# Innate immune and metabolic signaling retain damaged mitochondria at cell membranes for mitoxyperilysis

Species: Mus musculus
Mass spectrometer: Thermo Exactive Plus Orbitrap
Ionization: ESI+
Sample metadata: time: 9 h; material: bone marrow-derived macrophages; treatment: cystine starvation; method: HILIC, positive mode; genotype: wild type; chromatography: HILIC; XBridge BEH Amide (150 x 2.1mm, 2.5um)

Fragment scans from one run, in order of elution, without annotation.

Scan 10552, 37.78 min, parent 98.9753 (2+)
Ion m/z|int
56.9651|100
71.0492|3
74.9754|1
81.0699|1
98.9754|53
116.9859|41

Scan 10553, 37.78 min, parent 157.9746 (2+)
Ion m/z|int
56.9651|6
57.9351|5
75.9453|4
93.9559|5
98.9753|100
116.9719|78
116.9859|77
131.9954|8
134.9586|8
134.9965|40
152.9693|32
153.0071|5
170.9798|4
175.9853|3

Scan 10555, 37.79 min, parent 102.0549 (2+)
Ion m/z|int
55.0546|2
56.0498|100
57.0702|13
58.0654|2
58.0735|15
60.0447|13
60.0811|13
74.0601|6
74.0965|3
84.0444|26
84.0807|3
85.0284|3
85.0647|1
102.0550|20

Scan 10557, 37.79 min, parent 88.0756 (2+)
Ion m/z|int
53.0025|1
56.0498|1
60.0447|4
70.0652|28
71.0492|2
71.0686|1
72.9981|3
88.0757|100

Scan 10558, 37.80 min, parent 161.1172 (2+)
Ion m/z|int
57.0702|10
87.0441|56
91.0543|4
101.0084|14
105.0699|14
119.0190|100
119.0856|18
119.9675|8
119.9712|5
133.0648|37
133.1012|12
137.0295|29
155.9649|4
179.0401|5

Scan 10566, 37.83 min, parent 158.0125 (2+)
Ion m/z|int
56.9651|6
57.9351|5
75.9453|4
93.9559|6
98.9753|100
116.9720|80
116.9859|84
131.9955|7
134.9587|9
134.9965|39
152.9692|29
153.0071|4
170.9799|6
175.9852|4

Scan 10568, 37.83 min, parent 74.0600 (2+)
Ion m/z|int
56.0498|14
57.0338|29
74.0601|100

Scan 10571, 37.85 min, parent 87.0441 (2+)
Ion m/z|int
53.0026|2
53.0389|2
58.0654|2
59.0494|13
59.0607|9
65.9687|1
69.0336|5
70.0652|100
79.9610|1
82.1842|1
87.0441|89

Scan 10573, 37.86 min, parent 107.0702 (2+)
Ion m/z|int
53.2379|3
59.8517|3
63.0443|4
73.5207|3
79.0543|8
82.7270|3
89.0597|100
100.8907|4
102.1762|3
103.9112|3
107.0704|4
109.9281|3
113.6163|4
115.4540|3

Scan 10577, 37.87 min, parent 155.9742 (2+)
Ion m/z|int
58.0654|2
70.9579|27
72.9371|6
88.9684|12
90.9477|6
111.9844|34
113.9637|2
114.9475|2
129.9951|9
132.9583|77
150.9689|100
155.9742|8
168.9794|3
173.9849|7

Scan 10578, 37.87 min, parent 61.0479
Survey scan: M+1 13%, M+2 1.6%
Ion m/z|int
61.0417|18
61.0480|100

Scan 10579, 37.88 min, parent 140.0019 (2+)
Ion m/z|int
56.9651|14
83.0492|1
98.0601|1
98.9754|100
112.0109|1
112.0393|1
112.0758|1
116.9720|11
116.9859|80
134.9965|46
153.0074|5
